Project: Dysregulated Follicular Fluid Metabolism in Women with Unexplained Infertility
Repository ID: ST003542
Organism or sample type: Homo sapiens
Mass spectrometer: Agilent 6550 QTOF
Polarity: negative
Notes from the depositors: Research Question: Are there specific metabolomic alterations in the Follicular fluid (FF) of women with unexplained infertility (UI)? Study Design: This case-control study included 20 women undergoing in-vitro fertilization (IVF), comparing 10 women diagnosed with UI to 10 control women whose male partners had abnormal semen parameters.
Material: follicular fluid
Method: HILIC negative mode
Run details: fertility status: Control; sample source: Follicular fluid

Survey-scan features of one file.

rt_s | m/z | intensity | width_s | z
76 | 397.1688 | 3.7e3 | 15 | -
76 | 307.2575 | 3.1e3 | 20 | -
76 | 718.5255 | 2.2e3 | 20 | -
76 | 782.5449 | 2.2e3 | 20 | -
76 | 888.5296 | 2.1e3 | 32 | -
76 | 862.5161 | 2.0e3 | 28 | -
79 | 473.2744 | 4.3e4 | 15 | 1
79 | 441.3865 | 2.2e4 | 15 | 1
79 | 255.2273 | 1.9e4 | 15 | -
79 | 327.2259 | 1.8e4 | 15 | 1
79 | 376.2117 | 1.2e4 | 12 | 1
79 | 734.5227 | 1.1e4 | 15 | -
79 | 439.3710 | 9.8e3 | 15 | -
79 | 477.3604 | 9.3e3 | 15 | -
79 | 421.2198 | 5.0e3 | 12 | -
79 | 527.4222 | 3.8e3 | 12 | -
79 | 481.1541 | 1.9e3 | 28 | -
79 | 882.5100 | 1.7e3 | 44 | -
83 | 487.2966 | 2.0e4 | 36 | 1
83 | 772.5181 | 6.7e3 | 37 | -
83 | 280.9785 | 2.7e3 | 17 | -
83 | 321.2062 | 1.9e3 | 21 | -
88 | 845.6172 | 1.3e5 | 49 | 1
88 | 265.1422 | 3.2e4 | 28 | 1
88 | 748.5201 | 3.0e4 | 46 | 1
88 | 746.5048 | 1.7e4 | 44 | -
88 | 795.6223 | 1.5e4 | 46 | 1
88 | 855.6449 | 1.5e4 | 49 | 1
88 | 293.1722 | 1.3e4 | 33 | 1
88 | 817.5851 | 1.3e4 | 33 | -
88 | 465.2956 | 1.2e4 | 17 | 1
88 | 774.5325 | 1.1e4 | 55 | 1
88 | 829.6295 | 8.0e3 | 54 | -
88 | 843.6089 | 4.3e3 | 37 | -
88 | 862.6386 | 3.8e3 | 44 | 1
88 | 903.5736 | 3.8e3 | 40 | 1
88 | 801.5988 | 3.2e3 | 46 | -
88 | 788.5123 | 2.6e3 | 46 | -
88 | 397.2193 | 2.3e3 | 32 | -
93 | 819.6021 | 6.3e4 | 49 | -
93 | 735.5116 | 3.9e4 | 49 | 1
93 | 766.5305 | 3.8e4 | 80 | 1
93 | 747.5522 | 3.6e4 | 50 | -
93 | 765.5522 | 3.4e4 | 49 | -
93 | 750.5319 | 2.9e4 | 49 | 1
93 | 763.5346 | 2.1e4 | 46 | -
93 | 857.6607 | 2.0e4 | 57 | 1
93 | 722.5017 | 1.7e4 | 49 | -
93 | 791.5621 | 1.7e4 | 40 | -
93 | 762.4976 | 1.7e4 | 46 | -
93 | 764.5252 | 1.3e4 | 49 | -
93 | 741.5311 | 1.1e4 | 49 | -
93 | 745.5396 | 9.0e3 | 88 | -
93 | 769.6094 | 7.2e3 | 46 | 1
93 | 397.2675 | 7.1e3 | 32 | 1
93 | 834.6157 | 6.7e3 | 46 | -
93 | 775.5809 | 5.1e3 | 49 | -
93 | 715.5625 | 4.8e3 | 49 | -
93 | 773.5659 | 3.8e3 | 28 | -
93 | 713.5420 | 3.3e3 | 49 | 1
93 | 761.5260 | 2.5e3 | 40 | -
93 | 333.1085 | 2.4e3 | 41 | -
93 | 811.4589 | 2.3e3 | 42 | 1
93 | 921.5583 | 1.8e3 | 42 | -
93 | 874.6512 | 1.7e3 | 37 | 1
96 | 725.5141 | 6.4e3 | 45 | -
96 | 137.0302 | 2.4e3 | 40 | -
96 | 441.2536 | 1.8e3 | 37 | -
101 | 339.1934 | 2.5e4 | 46 | 1
101 | 439.3133 | 4.4e3 | 16 | -
101 | 781.5607 | 1.7e3 | 27 | -
104 | 247.0357 | 2.5e4 | 52 | -
104 | 685.5178 | 7.8e3 | 45 | 1
104 | 905.5829 | 6.7e3 | 45 | 1
104 | 803.6121 | 3.1e3 | 37 | -
104 | 673.5163 | 2.6e3 | 41 | 1
104 | 808.5994 | 1.9e3 | 29 | -
104 | 698.8999 | 1.7e3 | 75 | -
104 | 572.4876 | 1.6e3 | 44 | -
109 | 737.5269 | 2.7e5 | 45 | 1
109 | 687.5343 | 4.6e4 | 45 | 1
109 | 821.6078 | 4.0e4 | 42 | -
109 | 325.1779 | 3.0e4 | 37 | 1
109 | 793.5815 | 2.7e4 | 32 | -
109 | 723.5079 | 1.5e4 | 49 | -
109 | 797.6406 | 1.5e4 | 54 | 1
109 | 833.6148 | 1.2e4 | 46 | -
109 | 724.5147 | 1.2e4 | 49 | -
109 | 823.6129 | 9.7e3 | 37 | 1
109 | 797.4849 | 8.2e3 | 19 | -
109 | 851.4834 | 3.7e3 | 16 | -
109 | 719.5207 | 3.3e3 | 58 | 1
109 | 551.4580 | 3.1e3 | 33 | -
109 | 743.5923 | 3.0e3 | 57 | -
109 | 771.6220 | 3.0e3 | 54 | 1
109 | 236.0999 | 2.3e3 | 27 | -
109 | 837.6178 | 2.0e3 | 65 | -
109 | 754.5429 | 2.0e3 | 68 | -
109 | 799.4849 | 1.9e3 | 37 | -
109 | 707.4797 | 1.9e3 | 37 | 1
